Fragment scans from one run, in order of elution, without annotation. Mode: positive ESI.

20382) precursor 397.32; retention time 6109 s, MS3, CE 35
# mass/charge	rel_int
101.560	2
121.064	2
122.895	6
132.993	11
136.889	3
147.159	2
150.992	11
153.119	3
157.096	5
161.119	7
165.081	5
189.255	4
193.148	2
197.256	5
207.331	2
217.159	44
225.230	8
235.356	23
239.355	3
244.899	1
253.144	100
253.773	2
271.038	25
278.792	8
281.070	6

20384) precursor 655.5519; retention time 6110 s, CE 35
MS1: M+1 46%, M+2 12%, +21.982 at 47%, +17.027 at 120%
# mass/charge	rel_int
311.100	8
346.346	13
369.272	12
371.868	15
375.767	14
384.423	29
390.070	17
391.365	15
408.193	13
412.682	24
443.013	15
444.211	25
453.652	11
454.726	9
455.348	8
469.190	31
482.791	38
500.966	14
510.462	12
511.413	9
590.673	15
592.714	10
596.921	12
606.177	12
619.719	11
627.925	8
637.495	100
638.382	25

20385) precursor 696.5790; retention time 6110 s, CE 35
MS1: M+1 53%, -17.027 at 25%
# mass/charge	rel_int
253.214	1
313.363	2
381.407	11
383.405	27
397.328	75
409.464	32
425.438	9
440.491	1
451.367	14
467.397	1
479.440	4
535.410	4
563.482	44
574.417	3
579.533	4
580.465	2
591.572	100
608.364	3
619.532	2
631.595	4
660.882	1
663.732	4
664.458	56
665.443	30
677.589	2
678.880	18
679.643	17
680.663	1

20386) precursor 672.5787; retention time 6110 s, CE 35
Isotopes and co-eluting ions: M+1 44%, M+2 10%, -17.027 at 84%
# mass/charge	rel_int
245.076	4
273.279	25
355.312	4
383.357	19
397.436	5
398.339	9
411.463	9
417.245	40
419.827	4
427.141	4
445.430	34
459.699	8
485.531	5
487.278	10
501.502	16
515.566	8
522.671	6
534.635	5
553.966	5
557.483	100
566.728	6
567.640	15
568.567	22
585.549	27
589.010	7
642.679	7
655.367	26
656.463	26

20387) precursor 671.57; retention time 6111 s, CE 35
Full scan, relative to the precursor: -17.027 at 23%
# mass/charge	rel_int
355.362	16
356.380	10
361.191	3
383.299	17
384.346	12
397.384	58
398.384	40
411.390	3
425.422	15
426.444	9
466.676	4
468.568	2
473.418	8
493.818	3
521.573	3
525.364	2
537.871	7
538.673	4
555.510	2
565.586	69
566.537	100
567.250	3
587.336	4
622.410	3
625.803	3
652.361	18
653.124	38
654.016	51

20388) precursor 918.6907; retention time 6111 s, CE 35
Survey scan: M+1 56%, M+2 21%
# mass/charge	rel_int
309.220	14
576.903	35
577.705	21
594.468	11
595.404	18
623.493	4
639.538	13
647.434	20
668.904	4
669.915	5
677.334	9
732.411	25
738.492	20
754.711	8
763.084	13
863.522	10
882.519	5
883.793	13
901.667	100
902.284	10

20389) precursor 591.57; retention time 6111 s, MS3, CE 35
# mass/charge	rel_int
175.427	7
189.169	3
193.067	6
197.117	3
207.206	7
211.055	6
217.270	21
225.120	4
235.089	4
245.253	20
253.159	100
263.292	9
265.129	16
271.140	5
279.376	13
281.326	21
315.227	5
339.737	6
355.369	14

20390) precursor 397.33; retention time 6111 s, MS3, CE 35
# mass/charge	rel_int
132.963	13
135.089	3
137.064	7
139.053	2
142.986	3
147.165	4
149.064	2
151.043	4
162.998	4
165.077	5
169.071	7
175.160	4
180.960	1
191.066	1
197.197	2
207.051	8
209.125	2
217.181	36
225.336	2
235.148	18
243.263	3
253.188	100
271.028	18
323.394	2

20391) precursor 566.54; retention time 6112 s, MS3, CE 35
# mass/charge	rel_int
189.193	4
197.575	10
207.513	5
208.183	5
217.162	24
220.840	5
235.271	45
245.334	15
253.262	100
254.212	15
263.024	5
281.106	43
295.156	8

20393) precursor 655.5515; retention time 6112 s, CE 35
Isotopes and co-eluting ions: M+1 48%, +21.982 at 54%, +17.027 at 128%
# mass/charge	rel_int
201.086	17
201.933	16
215.043	23
230.159	19
276.068	25
325.704	22
327.257	19
351.419	21
370.302	18
372.274	22
383.286	19
384.363	50
385.339	26
403.239	18
417.251	16
430.068	26
439.188	22
444.465	31
482.399	17
492.980	35
498.720	18
508.816	25
510.621	19
533.594	19
555.409	15
627.688	17
636.617	25
637.649	100

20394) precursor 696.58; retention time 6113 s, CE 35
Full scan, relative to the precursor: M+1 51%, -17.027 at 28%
# mass/charge	rel_int
313.134	2
381.417	9
383.268	17
397.344	68
409.342	31
409.979	1
425.422	16
437.353	3
451.462	20
467.329	2
468.249	2
479.513	2
491.537	2
507.595	3
509.619	1
535.465	6
563.019	4
563.641	35
579.488	5
591.603	100
608.695	5
631.641	2
661.399	3
663.817	3
664.423	14
665.325	11
678.491	4
679.366	32

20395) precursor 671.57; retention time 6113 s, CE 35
# mass/charge	rel_int
253.203	2
355.321	12
356.405	2
383.370	34
397.388	60
398.444	12
425.457	11
426.383	4
463.387	1
493.558	1
537.372	7
538.339	1
565.526	100
566.556	33
582.979	1
651.902	3
652.962	60
654.130	17

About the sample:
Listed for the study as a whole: food metagenome, blank sample
Mass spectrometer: LTQ-FT (Thermo Fisher Scientific)
Sample: food: Cheese (Parmesan); organism: food metagenome
Study: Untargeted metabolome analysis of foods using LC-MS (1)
